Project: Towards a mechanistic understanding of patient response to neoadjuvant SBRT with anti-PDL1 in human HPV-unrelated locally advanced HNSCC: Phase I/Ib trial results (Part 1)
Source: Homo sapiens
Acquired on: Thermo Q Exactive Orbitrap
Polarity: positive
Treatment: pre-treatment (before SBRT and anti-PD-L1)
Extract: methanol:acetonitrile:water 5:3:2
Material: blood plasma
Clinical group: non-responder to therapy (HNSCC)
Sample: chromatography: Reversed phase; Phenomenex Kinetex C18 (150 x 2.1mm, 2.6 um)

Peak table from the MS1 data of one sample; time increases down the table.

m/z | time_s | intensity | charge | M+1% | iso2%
150.077 | 182 | 1.4e4 | - | - | -
213.983 | 182 | 1.4e4 | - | - | -
219.124 | 182 | 1.2e4 | - | - | -
109.051 | 182 | 1.1e4 | - | - | -
297.242 | 182 | 1.0e4 | - | - | -
194.104 | 182 | 1.0e4 | - | - | -
136.070 | 182 | 9.5e3 | - | - | -
236.114 | 182 | 1.2e4 | - | - | -
281.165 | 182 | 9.0e3 | - | - | -
121.040 | 183 | 1.3e4 | - | - | -
226.180 | 183 | 5.7e4 | - | - | -
132.066 | 183 | 1.1e4 | - | - | -
228.196 | 184 | 1.4e5 | - | - | -
244.190 | 184 | 7.3e4 | - | - | -
536.165 | 184 | 4.5e4 | - | - | -
209.153 | 184 | 3.4e4 | - | - | -
408.308 | 184 | 3.3e4 | - | - | -
146.081 | 184 | 1.2e4 | - | - | -
90.092 | 184 | 9.9e3 | - | - | -
91.051 | 184 | 9.7e3 | - | - | -
105.043 | 184 | 1.6e5 | - | - | -
732.552 | 184 | 1.8e4 | - | - | -
181.145 | 184 | 1.5e4 | - | - | -
117.022 | 184 | 1.2e4 | - | - | -
173.078 | 185 | 2.1e4 | - | - | -
254.248 | 185 | 2.0e4 | - | - | -
194.140 | 185 | 2.0e4 | - | - | -
537.166 | 185 | 1.8e4 | - | - | -
169.145 | 185 | 1.8e4 | - | - | -
144.982 | 185 | 1.9e5 | - | - | -
147.079 | 185 | 2.4e4 | - | - | -
100.027 | 185 | 1.8e4 | - | - | -
134.045 | 185 | 1.6e4 | - | - | -
834.597 | 185 | 1.6e4 | - | - | -
130.098 | 185 | 1.5e4 | - | - | -
73.077 | 185 | 1.5e4 | - | - | -
125.035 | 185 | 1.5e4 | - | - | -
142.050 | 185 | 1.3e4 | - | - | -
135.075 | 185 | 1.3e4 | - | - | -
240.232 | 185 | 1.2e4 | - | - | -
103.956 | 185 | 1.2e4 | - | - | -
123.055 | 186 | 2.0e5 | - | - | -
334.310 | 186 | 6.9e4 | 1 | 25 | -
97.053 | 186 | 2.2e4 | - | - | -
725.556 | 186 | 2.0e4 | - | - | -
830.564 | 186 | 1.5e4 | - | - | -
178.072 | 186 | 1.5e4 | - | - | -
223.988 | 186 | 1.4e4 | - | - | -
129.102 | 186 | 1.3e4 | - | - | -
131.534 | 186 | 1.2e4 | - | - | -
206.067 | 186 | 8.4e3 | - | - | -
151.087 | 186 | 1.7e4 | - | - | -
119.082 | 186 | 1.4e4 | - | - | -
89.035 | 186 | 1.1e4 | - | - | -
136.070 | 186 | 9.5e3 | - | - | -
164.118 | 186 | 9.2e3 | - | - | -
111.021 | 187 | 1.5e4 | - | - | -
269.211 | 187 | 1.5e4 | - | - | -
82.042 | 187 | 2.1e4 | - | - | -
241.074 | 187 | 1.0e4 | - | - | -
113.060 | 187 | 4.0e4 | - | - | -
281.247 | 187 | 1.4e4 | - | - | -
391.284 | 187 | 1.2e4 | - | - | -
98.035 | 187 | 1.1e4 | - | - | -
269.107 | 187 | 1.0e4 | - | - | -
146.117 | 188 | 4.4e4 | - | - | -
628.194 | 188 | 3.0e4 | 1 | 55 | -
112.095 | 188 | 1.5e4 | - | - | -
89.507 | 188 | 1.5e4 | - | - | -
137.107 | 188 | 1.4e4 | - | - | -
194.112 | 188 | 1.2e4 | - | - | -
123.055 | 189 | 2.4e5 | - | - | -
113.060 | 189 | 5.0e4 | - | - | -
239.133 | 189 | 2.6e4 | - | - | -
97.053 | 189 | 2.5e4 | - | - | -
160.087 | 189 | 2.4e4 | - | - | -
201.096 | 189 | 1.7e4 | - | - | -
85.053 | 189 | 1.7e4 | - | - | -
86.037 | 189 | 1.6e4 | - | - | -
150.077 | 189 | 1.6e4 | - | - | -
244.119 | 189 | 1.4e4 | - | - | -
148.051 | 189 | 1.4e4 | - | - | -
213.088 | 189 | 1.4e4 | - | - | -
231.099 | 189 | 1.3e4 | - | - | -
194.104 | 189 | 1.2e4 | - | - | -
141.014 | 189 | 1.1e4 | - | - | -
256.263 | 190 | 1.5e4 | - | - | -
75.032 | 190 | 1.2e4 | - | - | -
111.056 | 190 | 1.6e5 | - | - | -
146.117 | 190 | 5.0e4 | - | - | -
83.081 | 190 | 3.0e4 | - | - | -
366.373 | 190 | 2.1e4 | - | - | -
259.130 | 190 | 1.4e4 | - | - | -
102.068 | 190 | 1.4e4 | - | - | -
151.070 | 190 | 1.3e4 | - | - | -
247.096 | 190 | 1.1e4 | - | - | -
199.988 | 191 | 1.6e4 | - | - | -
138.995 | 191 | 2.8e4 | - | - | -
200.201 | 191 | 1.4e4 | - | - | -
85.061 | 191 | 1.3e4 | - | - | -
170.096 | 191 | 1.2e4 | - | - | -
147.079 | 191 | 2.9e4 | - | - | -
85.068 | 191 | 2.9e4 | - | - | -
165.983 | 191 | 2.7e4 | - | - | -
145.049 | 191 | 2.1e4 | - | - | -
87.045 | 191 | 1.8e4 | - | - | -
264.090 | 191 | 1.8e4 | - | - | -
156.113 | 191 | 1.7e4 | - | - | -
224.012 | 191 | 1.5e4 | - | - | -
132.066 | 191 | 1.3e4 | - | - | -
72.058 | 191 | 1.3e4 | - | - | -
145.985 | 192 | 1.8e4 | - | - | -
139.123 | 192 | 1.1e4 | - | - | -
97.053 | 192 | 3.7e4 | - | - | -
96.922 | 192 | 2.6e4 | - | - | -
83.081 | 193 | 2.5e4 | - | - | -
201.101 | 193 | 1.8e4 | - | - | -
100.087 | 193 | 1.7e4 | - | - | -
213.098 | 193 | 1.7e4 | - | - | -
233.138 | 193 | 1.5e4 | - | - | -
241.074 | 193 | 1.4e4 | - | - | -
465.127 | 193 | 1.3e4 | - | - | -
208.957 | 193 | 1.3e4 | - | - | -
108.081 | 193 | 3.1e4 | - | - | -
411.266 | 193 | 2.4e4 | - | - | -
203.112 | 193 | 1.5e4 | - | - | -
212.093 | 193 | 1.9e4 | - | - | -
97.053 | 194 | 3.0e4 | - | - | -
484.354 | 194 | 2.3e4 | - | - | -
796.581 | 194 | 2.2e4 | - | - | -
243.099 | 194 | 2.2e4 | - | - | -
122.097 | 194 | 2.0e4 | - | - | -
240.232 | 194 | 1.7e4 | - | - | -
135.055 | 194 | 1.6e4 | - | - | -
130.098 | 194 | 1.5e4 | - | - | -
254.248 | 194 | 1.5e4 | - | - | -
97.060 | 194 | 1.3e4 | - | - | -
430.380 | 194 | 1.0e5 | 1 | 25 | -
83.486 | 194 | 3.8e4 | - | - | -
170.081 | 194 | 1.6e4 | - | - | -
90.092 | 194 | 1.4e4 | - | - | -
89.507 | 194 | 1.8e4 | - | - | -
196.091 | 194 | 1.5e4 | - | - | -
486.393 | 194 | 1.2e4 | - | - | -
113.060 | 195 | 4.8e4 | - | - | -
762.590 | 195 | 2.5e4 | - | - | -
157.097 | 195 | 1.7e4 | - | - | -
374.098 | 195 | 1.5e4 | - | - | -
173.078 | 195 | 1.5e4 | - | - | -
231.099 | 195 | 1.5e4 | - | - | -
192.096 | 195 | 1.3e4 | - | - | -
783.571 | 195 | 1.1e5 | - | - | -
811.603 | 195 | 4.0e4 | - | - | -
429.372 | 195 | 3.4e4 | - | - | -
445.367 | 195 | 2.1e4 | - | - | -
75.101 | 195 | 1.8e4 | - | - | -
725.555 | 195 | 1.5e4 | - | - | -
153.066 | 196 | 2.3e4 | - | - | -
142.050 | 196 | 1.6e4 | - | - | -
227.154 | 196 | 1.5e4 | - | - | -
72.058 | 196 | 1.5e4 | - | - | -
82.638 | 196 | 3.9e4 | - | - | -
83.487 | 196 | 3.6e4 | - | - | -
104.107 | 197 | 2.6e5 | - | - | -
82.946 | 197 | 5.9e4 | - | - | -
127.123 | 197 | 1.8e4 | - | - | -
100.113 | 197 | 1.5e4 | - | - | -
203.112 | 197 | 1.4e4 | - | - | -
775.602 | 198 | 2.2e4 | - | - | -
298.082 | 198 | 1.9e4 | - | - | -
96.081 | 198 | 1.7e4 | - | - | -
194.112 | 198 | 1.7e4 | - | - | -
259.130 | 198 | 1.6e4 | - | - | -
98.035 | 198 | 1.3e4 | - | - | -
137.046 | 198 | 1.2e5 | - | - | -
133.076 | 198 | 4.0e4 | - | - | -
139.123 | 198 | 2.9e4 | - | - | -
299.258 | 198 | 2.4e4 | - | - | -
124.059 | 198 | 2.4e4 | - | - | -
178.080 | 198 | 2.4e4 | - | - | -
168.096 | 198 | 1.9e4 | - | - | -
86.024 | 198 | 1.5e4 | - | - | -
92.037 | 198 | 1.4e4 | - | - | -
114.092 | 198 | 2.6e5 | - | - | -
80.949 | 198 | 1.6e5 | - | - | -
121.975 | 198 | 2.3e4 | - | - | -
269.211 | 198 | 1.6e4 | - | - | -
595.135 | 198 | 1.6e4 | - | - | -
240.232 | 198 | 1.6e4 | - | - | -
208.957 | 198 | 1.5e4 | - | - | -
206.140 | 198 | 1.4e4 | - | - | -
85.067 | 199 | 2.8e4 | - | - | -
100.053 | 199 | 2.1e4 | - | - | -
86.084 | 199 | 2.0e4 | - | - | -
113.091 | 199 | 1.8e4 | - | - | -
176.082 | 199 | 1.8e4 | - | - | -
73.049 | 199 | 2.7e4 | - | - | -
106.053 | 199 | 2.1e4 | - | - | -
118.050 | 200 | 2.4e5 | - | - | -
194.092 | 200 | 4.5e4 | - | - | -
161.078 | 200 | 3.2e4 | - | - | -
138.055 | 200 | 3.0e4 | - | - | -
142.089 | 200 | 2.4e4 | - | - | -
135.055 | 200 | 1.8e4 | - | - | -
87.045 | 200 | 1.8e4 | - | - | -
250.093 | 200 | 1.6e4 | - | - | -
125.095 | 200 | 1.5e4 | - | - | -
159.076 | 200 | 2.5e5 | - | - | -
87.081 | 200 | 8.7e4 | - | - | -
105.091 | 200 | 8.4e4 | - | - | -
113.060 | 200 | 5.6e4 | - | - | -
151.087 | 200 | 2.0e4 | - | - | -
158.081 | 200 | 1.9e4 | - | - | -
142.050 | 200 | 1.8e4 | - | - | -
131.082 | 201 | 1.6e5 | - | - | -
102.055 | 201 | 1.5e5 | - | - | -
85.068 | 201 | 2.8e4 | - | - | -
89.035 | 201 | 2.5e4 | - | - | -
85.048 | 201 | 2.5e4 | - | - | -
69.071 | 201 | 2.1e4 | - | - | -
173.079 | 201 | 2.0e4 | - | - | -
99.043 | 201 | 1.9e4 | - | - | -
99.045 | 201 | 1.7e4 | - | - | -
758.568 | 201 | 3.6e5 | 1 | 40 | -
115.051 | 201 | 3.1e5 | - | - | -
782.568 | 201 | 2.5e5 | 1 | 43 | -
784.583 | 201 | 1.1e5 | 1 | 49 | -
786.600 | 201 | 1.1e5 | 1 | 51 | 21
780.550 | 201 | 1.1e5 | 1 | 61 | -
810.599 | 201 | 7.7e4 | - | - | -
808.583 | 201 | 7.6e4 | - | - | -
806.567 | 201 | 6.8e4 | 1 | 50 | -
804.550 | 201 | 6.6e4 | - | - | -
703.574 | 201 | 4.5e4 | - | - | -
774.599 | 201 | 4.3e4 | - | - | -
118.069 | 201 | 3.8e4 | - | - | -
83.081 | 201 | 3.5e4 | - | - | -
611.166 | 201 | 3.0e4 | - | - | -
748.584 | 201 | 2.5e4 | - | - | -
154.093 | 201 | 2.4e4 | - | - | -
832.580 | 201 | 2.2e4 | - | - | -
554.175 | 201 | 2.0e4 | - | - | -
130.050 | 201 | 2.7e5 | - | - | -
141.079 | 201 | 1.4e5 | - | - | -
268.104 | 201 | 1.0e5 | - | - | -
146.117 | 201 | 6.3e4 | - | - | -
144.065 | 201 | 4.4e4 | - | - | -
447.117 | 201 | 2.6e4 | - | - | -
160.080 | 201 | 2.0e4 | - | - | -
796.581 | 201 | 2.0e4 | - | - | -
128.071 | 202 | 4.5e4 | - | - | -
128.107 | 202 | 4.4e4 | - | - | -
74.048 | 202 | 1.6e5 | - | - | -
116.082 | 202 | 5.4e4 | - | - | -
97.053 | 202 | 5.2e4 | - | - | -
130.086 | 202 | 4.2e4 | - | - | -
217.096 | 202 | 1.9e4 | - | - | -
167.081 | 202 | 1.8e4 | - | - | -
143.930 | 202 | 1.3e5 | - | - | -
168.077 | 202 | 1.1e5 | - | - | -
139.061 | 202 | 8.2e4 | - | - | -
211.082 | 202 | 8.2e4 | - | - | -
127.039 | 202 | 5.2e4 | - | - | -
446.120 | 202 | 4.6e4 | - | - | -
142.086 | 202 | 4.1e4 | - | - | -
116.046 | 202 | 4.0e4 | - | - | -
179.056 | 202 | 3.7e4 | - | - | -
85.053 | 202 | 2.8e4 | - | - | -
121.040 | 202 | 2.2e4 | - | - | -
102.068 | 202 | 2.1e4 | - | - | -
186.131 | 202 | 1.9e4 | - | - | -
250.093 | 202 | 1.8e4 | - | - | -
218.103 | 203 | 3.2e5 | - | - | -
177.077 | 203 | 2.6e5 | - | - | -
150.066 | 203 | 2.4e5 | - | - | -
193.108 | 203 | 1.6e5 | - | - | -
113.060 | 203 | 7.0e4 | - | - | -
147.079 | 203 | 4.7e4 | - | - | -
138.995 | 203 | 3.9e4 | - | - | -
178.991 | 203 | 3.8e4 | - | - | -
189.077 | 203 | 3.8e4 | - | - | -
259.130 | 203 | 2.5e4 | - | - | -
155.056 | 203 | 2.3e4 | - | - | -
244.119 | 203 | 2.2e4 | - | - | -
115.076 | 203 | 2.1e4 | - | - | -
201.113 | 203 | 1.8e4 | - | - | -
196.119 | 203 | 1.7e4 | - | - | -
223.063 | 203 | 3.3e5 | - | - | -
372.101 | 203 | 1.3e5 | - | - | -
296.294 | 203 | 1.1e5 | - | - | -
185.941 | 203 | 8.1e4 | - | - | -
224.063 | 203 | 5.3e4 | - | - | -
114.055 | 203 | 5.2e4 | - | - | -
520.139 | 203 | 5.0e4 | - | - | -
129.102 | 203 | 3.0e4 | - | - | -
159.113 | 203 | 2.9e4 | - | - | -
137.095 | 203 | 2.8e4 | - | - | -
322.077 | 203 | 2.5e4 | - | - | -
199.988 | 203 | 2.4e4 | - | - | -
669.174 | 203 | 1.9e4 | - | - | -
153.127 | 203 | 1.8e4 | - | - | -
164.105 | 203 | 1.7e4 | - | - | -
175.085 | 203 | 1.6e4 | - | - | -
238.130 | 203 | 1.9e5 | - | - | -
126.055 | 203 | 6.1e4 | - | - | -
87.045 | 203 | 2.5e4 | - | - | -
203.112 | 203 | 2.3e4 | - | - | -
72.058 | 203 | 2.3e4 | - | - | -
224.012 | 203 | 2.2e4 | - | - | -
158.154 | 203 | 2.0e4 | - | - | -
281.247 | 203 | 1.8e4 | - | - | -
152.071 | 203 | 1.6e4 | - | - | -
143.034 | 204 | 4.4e4 | - | - | -
75.064 | 204 | 3.9e4 | - | - | -
86.037 | 204 | 3.1e4 | - | - | -
108.045 | 204 | 2.5e4 | - | - | -
92.037 | 204 | 1.6e4 | - | - | -
173.078 | 204 | 2.4e4 | - | - | -
156.113 | 204 | 2.2e4 | - | - | -
113.060 | 205 | 4.5e4 | - | - | -
97.053 | 205 | 5.0e4 | - | - | -
181.072 | 205 | 1.2e5 | - | - | -
133.061 | 205 | 7.9e4 | - | - | -
139.123 | 205 | 6.2e4 | - | - | -
169.145 | 205 | 5.1e4 | - | - | -
82.042 | 205 | 5.1e4 | - | - | -
127.106 | 205 | 5.0e4 | - | - | -
154.134 | 205 | 4.7e4 | - | - | -
89.071 | 205 | 4.5e4 | - | - | -
127.123 | 205 | 4.2e4 | - | - | -
100.087 | 205 | 4.2e4 | - | - | -
103.087 | 205 | 3.6e4 | - | - | -
206.140 | 205 | 3.3e4 | - | - | -
142.134 | 205 | 3.2e4 | - | - | -
86.084 | 205 | 3.1e4 | - | - | -
611.167 | 205 | 2.9e4 | - | - | -
81.054 | 205 | 2.3e4 | - | - | -
100.113 | 205 | 2.2e4 | - | - | -
284.295 | 206 | 2.9e4 | - | - | -
83.074 | 206 | 2.4e4 | - | - | -
310.310 | 206 | 1.9e5 | 1 | 20 | -
99.043 | 206 | 2.1e4 | - | - | -
236.114 | 206 | 2.0e4 | - | - | -
125.090 | 207 | 2.2e5 | - | - | -
163.061 | 207 | 1.1e5 | - | - | -
181.108 | 207 | 8.2e4 | - | - | -
182.092 | 207 | 6.9e4 | - | - | -
198.087 | 207 | 6.6e4 | - | - | -
123.069 | 207 | 2.5e4 | - | - | -
194.104 | 207 | 2.0e4 | - | - | -
185.082 | 207 | 1.9e4 | - | - | -
239.133 | 207 | 1.8e4 | - | - | -
151.069 | 207 | 1.8e4 | - | - | -
89.507 | 207 | 4.7e4 | - | - | -
180.124 | 207 | 3.4e4 | - | - | -
208.957 | 207 | 2.8e4 | - | - | -
256.263 | 207 | 2.5e4 | - | - | -
110.522 | 207 | 2.3e4 | - | - | -
151.087 | 207 | 2.2e4 | - | - | -
172.956 | 207 | 2.1e4 | - | - | -
211.119 | 207 | 2.0e4 | - | - | -
240.232 | 207 | 2.0e4 | - | - | -
170.081 | 207 | 1.8e4 | - | - | -
243.135 | 207 | 1.7e4 | - | - | -
119.047 | 207 | 1.6e4 | - | - | -
761.587 | 207 | 1.0e5 | - | - | -
617.475 | 207 | 4.1e4 | - | - | -
811.602 | 207 | 3.7e4 | - | - | -
416.364 | 207 | 3.7e4 | - | - | -
805.553 | 207 | 3.5e4 | - | - | -
748.584 | 207 | 3.1e4 | - | - | -
788.611 | 207 | 2.9e4 | - | - | -
227.154 | 207 | 2.8e4 | - | - | -
734.568 | 207 | 2.7e4 | - | - | -
628.194 | 207 | 2.6e4 | - | - | -
463.130 | 208 | 6.7e4 | - | - | -
135.075 | 208 | 3.3e4 | - | - | -
208.083 | 208 | 2.2e4 | - | - | -
201.096 | 208 | 2.1e4 | - | - | -
297.242 | 208 | 2.1e4 | - | - | -
170.096 | 208 | 1.9e4 | - | - | -
145.097 | 208 | 1.9e4 | - | - | -
85.061 | 208 | 1.7e4 | - | - | -
113.060 | 208 | 5.4e4 | - | - | -
224.012 | 208 | 2.7e4 | - | - | -
82.638 | 209 | 4.9e4 | - | - | -
83.487 | 209 | 4.6e4 | - | - | -
217.104 | 209 | 3.2e4 | - | - | -
269.211 | 209 | 1.8e4 | - | - | -
369.351 | 209 | 9.9e4 | - | - | -
784.583 | 209 | 9.7e4 | - | - | -
338.341 | 209 | 4.2e4 | - | - | -
154.093 | 209 | 1.7e4 | - | - | -
374.098 | 210 | 2.0e4 | - | - | -
241.074 | 210 | 1.8e4 | - | - | -
121.051 | 210 | 3.2e4 | - | - | -
143.045 | 210 | 3.0e4 | - | - | -
114.079 | 210 | 2.7e4 | - | - | -
74.024 | 210 | 2.1e4 | - | - | -
209.103 | 210 | 3.9e4 | - | - | -
